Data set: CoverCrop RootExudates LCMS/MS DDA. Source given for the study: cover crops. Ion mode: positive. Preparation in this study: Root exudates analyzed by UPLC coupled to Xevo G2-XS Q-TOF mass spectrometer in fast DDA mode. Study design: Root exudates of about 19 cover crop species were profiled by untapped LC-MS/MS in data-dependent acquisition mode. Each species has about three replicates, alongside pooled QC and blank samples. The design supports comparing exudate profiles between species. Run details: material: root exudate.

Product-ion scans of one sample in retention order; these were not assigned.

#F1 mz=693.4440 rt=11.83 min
50-100%	693.4542
0-4%	327.2076; 345.1945; 384.2461; 453.1189; 511.1568; 514.4556; 562.3892; 640.9388; 688.8571

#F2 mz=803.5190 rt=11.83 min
50-100%	803.5247
4-15%	175.1324; 745.5157
0-4%	633.4739; 656.0856; 685.3395; 716.4808; 723.3182; 748.7950; 786.9597

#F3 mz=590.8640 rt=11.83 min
50-100%	337.2006; 415.8008; 532.3353; 554.3712; 554.8751
15-50%	385.8214; 490.7393; 517.4636; 545.3390; 554.8445

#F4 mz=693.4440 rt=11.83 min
50-100%	233.1943; 295.1585; 327.2649; 530.9072; 551.1559; 675.3029; 688.9476; 691.6251
15-50%	380.1665; 463.4722

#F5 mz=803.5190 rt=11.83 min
50-100%	803.5207
4-15%	326.7529
0-4%	112.8898; 331.8360; 386.2943; 543.8575; 546.2522; 563.3836; 605.3373; 758.3972

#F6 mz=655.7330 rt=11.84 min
50-100%	243.2354; 378.2692; 541.6595; 595.9240; 610.4512; 631.6890
15-50%	155.0492; 168.1061; 251.2063; 629.0373

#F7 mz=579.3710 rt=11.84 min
50-100%	85.0452; 133.0919; 141.0236; 218.1544; 221.1261; 247.1370; 307.0597; 387.2648; 536.3953; 568.4689

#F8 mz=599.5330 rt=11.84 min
50-100%	298.1882; 322.2371; 568.1080
15-50%	175.1274; 390.1305; 517.4801; 521.3157; 553.3790; 558.9746; 577.6953

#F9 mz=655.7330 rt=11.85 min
50-100%	119.0930; 511.3444; 530.6535; 559.6232; 588.3134; 612.4095; 645.4123
15-50%	101.0975; 232.9318; 637.9144

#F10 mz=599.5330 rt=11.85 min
50-100%	96.0914; 117.0587; 177.1020; 177.1204; 279.1804; 329.0379; 364.2773; 509.3572; 570.8886; 577.3616

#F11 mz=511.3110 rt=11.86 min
50-100%	89.0548; 89.0640; 134.0963; 152.1055; 275.9449; 283.2630; 332.2584; 456.2410
15-50%	101.0697; 256.2597

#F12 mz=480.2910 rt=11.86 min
50-100%	156.0517; 318.1650; 319.1609; 399.1889; 435.3025; 436.2425; 439.3192; 459.2860
15-50%	372.7512; 459.7911

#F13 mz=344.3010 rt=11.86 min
50-100%	78.9888; 123.1173; 165.0949; 213.1676; 229.2035; 253.1564; 258.2177; 269.9077; 274.1030; 275.2026

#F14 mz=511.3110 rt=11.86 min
50-100%	81.0821; 118.9674; 170.2003; 466.3457; 471.3465
15-50%	101.0468; 101.0531; 256.2176; 394.7325; 415.2797

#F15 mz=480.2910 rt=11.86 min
50-100%	156.0526; 156.0595; 156.1399; 319.1629; 399.1969; 459.2838; 459.2979
15-50%	143.0954; 206.0384; 407.3549

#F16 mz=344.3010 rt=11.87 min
50-100%	344.2961
15-50%	77.0409; 262.2128; 317.0695
4-15%	69.0695; 97.0676; 217.0919; 271.1477; 326.1936; 326.9689

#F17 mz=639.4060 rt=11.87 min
50-100%	283.2643
15-50%	171.1447; 205.1703; 373.1255; 392.9938; 612.3057; 639.3968
4-15%	91.0638; 186.1270; 606.8708

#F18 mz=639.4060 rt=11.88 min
50-100%	283.2619
4-15%	255.2372; 311.2953; 403.7083; 412.1921; 596.8529; 639.4025

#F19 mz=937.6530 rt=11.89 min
50-100%	937.6516
0-4%	147.1150; 523.6113; 596.0686; 609.7742; 765.3755; 776.2180; 855.1383; 891.5751; 905.9706

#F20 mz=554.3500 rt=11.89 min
50-100%	223.0659; 355.0711
15-50%	281.0492; 356.0747
4-15%	267.0076

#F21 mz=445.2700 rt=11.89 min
50-100%	147.0699; 148.0689; 207.0353; 307.9808; 341.0189; 445.2648
15-50%	147.0614; 341.0385; 342.0302; 428.3409

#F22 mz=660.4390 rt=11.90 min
50-100%	117.0981; 660.4293
15-50%	64.9780; 154.1319; 313.1980; 417.2402; 539.3323; 545.3428; 545.3601; 546.3580

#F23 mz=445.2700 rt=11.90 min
50-100%	115.0857; 147.0660; 208.0378; 341.0223; 345.2749; 404.1774
15-50%	147.0746; 221.0862; 401.3069; 425.1349

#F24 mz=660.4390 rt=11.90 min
50-100%	117.0862; 117.0937
15-50%	96.9267; 158.0894; 173.0192; 373.2319; 482.2983; 490.3428; 545.3499; 583.4341

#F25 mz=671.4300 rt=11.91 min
50-100%	158.1394; 625.4898

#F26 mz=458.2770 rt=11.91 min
50-100%	174.0824; 210.9616; 258.9727; 264.8697; 358.1090; 376.1973; 437.2739
15-50%	189.0525; 267.0238; 355.0608

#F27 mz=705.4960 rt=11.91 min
50-100%	671.4398
15-50%	159.1036; 245.0419; 387.2252; 392.2622; 564.4998; 662.7970; 671.9429; 672.9777; 687.4969

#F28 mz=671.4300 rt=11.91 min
50-100%	671.4421

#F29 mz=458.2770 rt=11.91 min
50-100%	163.0063; 245.2316; 316.1082; 395.7392; 413.3457; 430.1298; 438.0439
15-50%	153.0963; 292.2228; 399.2736

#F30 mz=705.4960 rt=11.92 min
50-100%	268.1416; 526.4483; 624.9071; 671.4265; 671.9651; 672.4446
15-50%	186.1096; 659.2123; 663.6903; 671.4476

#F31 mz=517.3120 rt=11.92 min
50-100%	517.3345
0-4%	517.3803; 517.4249

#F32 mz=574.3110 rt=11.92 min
50-100%	499.3775; 517.3105
15-50%	130.0394; 236.1381; 494.2177; 509.7605; 546.7981; 556.4355; 562.6872; 566.8201

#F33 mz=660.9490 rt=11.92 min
50-100%	99.0482; 117.0931; 175.1359; 213.0936; 492.2779; 561.4507; 579.4042; 579.9169; 627.4104; 641.4105

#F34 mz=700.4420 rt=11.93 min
50-100%	700.4509
4-15%	257.2532; 573.3429
0-4%	81.0774; 131.1025; 133.0884; 235.9901; 344.2365; 413.2025; 692.4417

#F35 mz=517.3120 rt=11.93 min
50-100%	517.3337
0-4%	517.4026

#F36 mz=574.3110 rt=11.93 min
50-100%	107.9738; 209.0468; 389.2476; 418.9652; 438.2336; 443.2759; 452.2719; 516.2971; 529.4271; 534.3412

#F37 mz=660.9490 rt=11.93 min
50-100%	175.1305; 627.4236
15-50%	115.0689; 341.1985; 385.2612; 488.3204; 503.3022; 503.3361; 594.0076; 603.4543

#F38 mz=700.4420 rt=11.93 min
50-100%	71.0886; 249.1915; 257.2497; 671.4471; 672.4639
15-50%	89.0589; 113.1323; 133.0916; 301.2741; 670.4091

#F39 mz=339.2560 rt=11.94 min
50-100%	127.0589; 135.1128; 135.1300; 162.0963; 163.1478; 164.1530; 190.9448; 208.1205; 225.1665; 226.1661

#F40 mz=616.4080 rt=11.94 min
50-100%	87.0502; 102.1044; 117.0894; 117.0980; 159.1201; 241.0771; 320.3326; 323.1847; 589.4374; 599.4614

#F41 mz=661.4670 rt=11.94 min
50-100%	133.0908; 393.2751; 627.9128; 628.4573; 640.3898
15-50%	141.0701; 215.1448; 621.3626; 628.4115; 635.7209

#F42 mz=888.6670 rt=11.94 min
50-100%	157.1202; 888.6683
15-50%	215.1691
4-15%	59.0496; 99.0818; 158.1298; 273.2000; 310.2559; 701.1536; 855.5833

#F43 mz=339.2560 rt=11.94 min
50-100%	107.0857; 131.0879; 164.9469; 173.0446; 173.1077; 193.1849; 201.1316; 242.2492; 298.3174; 298.3261

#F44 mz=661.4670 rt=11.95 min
50-100%	614.8293; 627.4233
15-50%	176.9823; 291.2270; 433.3154; 474.2431; 538.7230; 539.6815; 603.4513; 628.4151

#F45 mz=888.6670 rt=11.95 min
50-100%	157.1229; 888.6699
4-15%	99.0781; 175.1314; 215.1655; 233.1756; 273.2030; 291.2171; 784.0904; 838.4536

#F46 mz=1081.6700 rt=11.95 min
50-100%	1081.6554
0-4%	228.1965; 271.1626; 365.2592; 692.4918; 946.2291; 949.9344; 1012.5261; 1032.6476; 1064.7841

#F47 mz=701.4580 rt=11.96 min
50-100%	85.0918; 272.2799; 484.1664; 500.9288; 683.4854; 684.5538
15-50%	169.2020; 217.0462; 409.2142; 416.2596

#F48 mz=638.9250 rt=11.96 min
50-100%	180.1116; 215.1550; 255.2400; 283.2558; 297.2941; 463.3082; 511.8339; 541.8618; 598.3821
15-50%	311.2917

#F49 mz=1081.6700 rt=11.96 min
50-100%	296.9096; 297.0289; 650.1607; 669.3409; 923.1349; 959.5015; 968.5695; 1000.5105; 1044.3208; 1073.2483

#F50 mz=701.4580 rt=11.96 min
50-100%	701.4655
4-15%	117.0886; 178.1174; 257.2488; 455.8601; 484.2779; 514.2248; 528.1890; 603.2267; 667.5414

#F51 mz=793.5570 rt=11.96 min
50-100%	793.5673
0-4%	313.9156; 598.8033; 606.4180; 622.1540; 652.3749; 714.1348; 751.7579; 761.4048; 772.0616

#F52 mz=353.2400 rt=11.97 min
50-100%	109.1030; 123.1281; 137.1340; 223.0893; 308.3418; 353.2370
15-50%	107.0921; 111.1265; 252.1609; 263.0034

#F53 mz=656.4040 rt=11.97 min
50-100%	89.0624; 103.0733; 117.0966; 235.1525; 249.1764; 257.2593; 402.6571; 615.4137; 627.4122; 627.9225

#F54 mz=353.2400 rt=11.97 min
50-100%	81.0724; 95.0879; 123.1210; 149.1361; 151.0459; 164.0842; 164.8767; 237.1527; 254.8743; 309.1689

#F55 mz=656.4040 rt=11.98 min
50-100%	117.0945; 133.0897; 234.1825; 257.2454; 382.2354; 417.3739
15-50%	331.2031; 569.2447; 583.3920; 616.4248

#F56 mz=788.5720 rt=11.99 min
50-100%	173.1555
15-50%	184.0719; 187.0971; 231.2031; 361.2189; 492.2849; 603.5668; 670.3454; 761.4608; 768.0612

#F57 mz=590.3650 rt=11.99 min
50-100%	367.7281; 400.2073; 499.8919; 545.3721; 545.8506
15-50%	137.0912; 153.0730; 208.1456; 308.2256; 380.2289

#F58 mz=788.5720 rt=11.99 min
50-100%	173.1531; 173.1618; 175.1312; 231.1959; 788.5744
15-50%	57.0670; 174.1517; 385.1807; 405.3199; 735.4543

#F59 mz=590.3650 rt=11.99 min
50-100%	175.1307; 376.3234; 431.6669; 542.3427; 573.3237
15-50%	101.1050; 133.0942; 233.1823; 544.4951; 549.3945

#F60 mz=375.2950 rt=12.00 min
50-100%	153.0472; 163.0623; 215.0897
15-50%	165.1668; 191.0955; 192.0927; 203.1042; 276.0898; 287.1731; 293.1792

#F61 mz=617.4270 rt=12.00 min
50-100%	131.0895; 266.1779; 492.1892; 572.0250; 583.3802; 583.8767; 584.2519
15-50%	418.0208; 491.3224; 578.2091

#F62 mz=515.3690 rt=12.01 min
50-100%	270.9995; 311.1911; 316.1698; 369.2897; 402.2130; 455.3051; 457.2452; 458.2985; 497.3874
15-50%	296.1813

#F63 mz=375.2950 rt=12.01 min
50-100%	81.0735; 109.0967; 189.0722; 189.0851; 205.0445; 335.2260
15-50%	152.0538; 175.0570; 201.0433; 357.2085

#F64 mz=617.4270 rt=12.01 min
50-100%	401.1645; 583.3861; 583.8978
15-50%	275.7134; 396.2094; 488.8201; 523.3719; 535.1690; 554.3700; 603.3600

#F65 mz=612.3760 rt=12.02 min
50-100%	117.0899; 173.1181; 203.0980; 271.2660; 305.1555; 315.2860; 316.2935; 375.2202; 463.2238; 516.9098

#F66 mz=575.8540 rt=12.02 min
50-100%	204.1425; 257.8561; 292.1888; 302.1852; 331.1031; 389.2536; 471.1833; 531.4468; 535.8420; 565.1379

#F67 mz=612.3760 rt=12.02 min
50-100%	359.3156; 565.6313; 596.6328
15-50%	147.1030; 233.1711; 257.2495; 301.2699; 430.6815; 496.3390; 590.8638

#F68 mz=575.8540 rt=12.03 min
50-100%	115.1099; 128.1132; 278.1750; 316.1860; 349.2333; 420.2917; 509.2555; 515.4706; 531.3087; 545.3851

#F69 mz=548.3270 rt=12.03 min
50-100%	71.0888; 101.1153; 117.0936; 127.1158; 171.1110; 203.9604; 220.1433; 235.1044; 288.9461; 490.3497

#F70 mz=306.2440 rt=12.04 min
50-100%	177.1348; 195.1290; 221.1256; 236.1424; 251.1865
15-50%	149.0686; 165.1217; 201.0521; 220.1026; 251.1374

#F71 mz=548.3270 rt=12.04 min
50-100%	544.3484
15-50%	57.0310; 107.9672; 115.0809; 137.1060; 208.1366; 327.0789; 369.1870; 485.4330; 538.0654

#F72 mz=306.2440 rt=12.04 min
50-100%	145.0659; 166.0519; 207.0993; 208.1155; 213.0594; 236.1516; 237.9994; 254.0737; 260.2559; 263.1631

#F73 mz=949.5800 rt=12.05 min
50-100%	949.5731
0-4%	655.3972; 670.4073; 811.1815; 811.3668; 818.5796; 905.1854; 910.5128; 932.5115; 933.7658

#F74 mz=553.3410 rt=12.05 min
50-100%	254.1504
15-50%	133.0898; 137.0786; 152.1047; 211.1539; 271.0800; 375.2364; 375.3345; 506.3053; 513.3123

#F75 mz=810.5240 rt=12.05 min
50-100%	810.5281
0-4%	175.1355; 259.1347; 371.2691; 424.2590; 479.9087; 526.5012; 598.3730; 795.7098; 803.5089

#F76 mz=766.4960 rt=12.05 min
50-100%	766.5038
4-15%	244.0379; 595.3903; 601.8976
0-4%	59.0503; 489.3880; 589.6518; 595.2467; 622.4296; 640.0031

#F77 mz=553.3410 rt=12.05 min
50-100%	137.0604; 223.1573; 283.0505; 446.5150; 509.3573; 513.2879
15-50%	247.0455; 340.2285; 403.3827; 497.0841

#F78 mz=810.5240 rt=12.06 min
50-100%	810.5283
4-15%	693.6379
0-4%	175.1387; 298.1501; 325.1042; 592.6908; 644.4749; 712.9035; 751.9589; 789.4315

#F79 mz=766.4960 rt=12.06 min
50-100%	766.5035
0-4%	221.1328; 534.7144; 569.4026; 636.4586; 722.2904; 723.3729; 738.9825; 739.4919; 758.4987

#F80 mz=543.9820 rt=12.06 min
50-100%	89.0576; 258.3047; 296.7829; 324.3199; 377.1056; 462.5000; 463.1871
15-50%	235.0701; 306.1440; 313.1896

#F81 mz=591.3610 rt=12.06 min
50-100%	591.3671
4-15%	117.0932; 117.0995; 175.1396; 228.9266; 325.0814; 405.8399; 504.2450; 567.6827; 573.6990

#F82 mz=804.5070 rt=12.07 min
50-100%	804.5074
4-15%	201.7756
0-4%	168.1059; 191.1480; 226.9592; 233.1714; 358.2773; 649.8791; 787.5499; 798.4758

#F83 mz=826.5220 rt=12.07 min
50-100%	826.5208
0-4%	89.0657; 371.2284; 410.0919; 439.1848; 489.9761; 620.4085; 646.8293; 792.3293; 804.7990

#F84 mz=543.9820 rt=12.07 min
50-100%	400.3330; 468.2718; 515.3126
15-50%	279.9793; 328.8237; 367.1805; 385.1902; 413.2487; 527.5139; 529.9714

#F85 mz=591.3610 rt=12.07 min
50-100%	579.0188
15-50%	117.0935; 175.1414; 224.0988; 233.1753; 247.0544; 437.6811; 498.3731; 529.3203; 531.3961

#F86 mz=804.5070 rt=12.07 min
50-100%	804.5125
0-4%	124.0864; 177.1137; 559.8473; 613.8763; 645.7085; 652.8420; 737.5176; 741.8785; 761.4501

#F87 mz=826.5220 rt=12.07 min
50-100%	826.5306
0-4%	419.1544; 428.3264; 435.2334; 485.6856; 547.2839; 622.8818; 712.0682; 744.9832; 805.9938

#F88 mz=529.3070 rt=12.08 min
50-100%	448.2030
15-50%	131.0325; 303.1871; 349.7530; 382.4644; 385.2372; 448.2259; 455.3315; 457.2704; 476.4019

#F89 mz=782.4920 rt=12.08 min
50-100%	782.4985
0-4%	197.1301; 283.1512; 527.1906; 635.8071

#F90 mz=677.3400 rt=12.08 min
50-100%	142.9395; 429.7568; 520.3314; 527.8875; 669.4146

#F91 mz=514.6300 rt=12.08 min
50-100%	128.1084; 220.1838; 247.0594; 258.0785; 263.1266; 281.2428; 319.8000; 474.4045
15-50%	242.9191; 418.2560

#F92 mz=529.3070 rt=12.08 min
50-100%	448.2110
15-50%	221.1939; 329.2453; 387.2157; 448.2255; 459.3477; 484.2917; 489.4351; 510.3271; 517.3500

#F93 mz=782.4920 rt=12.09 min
50-100%	782.4971
0-4%	133.0838; 159.1485; 199.1319; 313.3034; 606.4156; 612.7230; 715.5032; 724.1357

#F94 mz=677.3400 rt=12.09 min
50-100%	227.1267; 406.2551; 502.9624; 514.3911; 542.9172; 595.6497; 658.4163; 661.4348

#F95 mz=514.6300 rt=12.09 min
50-100%	181.1052; 210.0955; 226.9536; 230.1399; 245.1224; 360.2151; 463.7529
15-50%	90.0682; 99.0551; 315.1571

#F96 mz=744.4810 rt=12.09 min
50-100%	744.4893
0-4%	117.0855; 334.2339; 371.9666; 466.3114; 561.3815; 658.8871; 702.4557; 716.4731; 725.2815

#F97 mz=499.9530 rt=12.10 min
50-100%	95.0911; 102.0646; 189.0529; 247.1137; 256.9282; 300.9258; 349.2773; 443.3453; 464.3329
15-50%	213.1057

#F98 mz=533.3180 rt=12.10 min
50-100%	514.6528
15-50%	121.0604; 126.1307; 129.0301; 247.2171; 424.7595; 434.2269; 492.2971; 510.2350; 514.9797

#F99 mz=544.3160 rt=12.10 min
50-100%	101.0657; 245.1183; 256.1716; 333.1922
15-50%	179.1320; 291.2310; 362.9763; 462.2360; 471.4450; 513.2534

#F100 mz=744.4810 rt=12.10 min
50-100%	744.4890
0-4%	194.1285; 581.0602; 586.1582; 593.4642; 663.2634; 677.3480; 699.4424; 716.4535; 726.4527
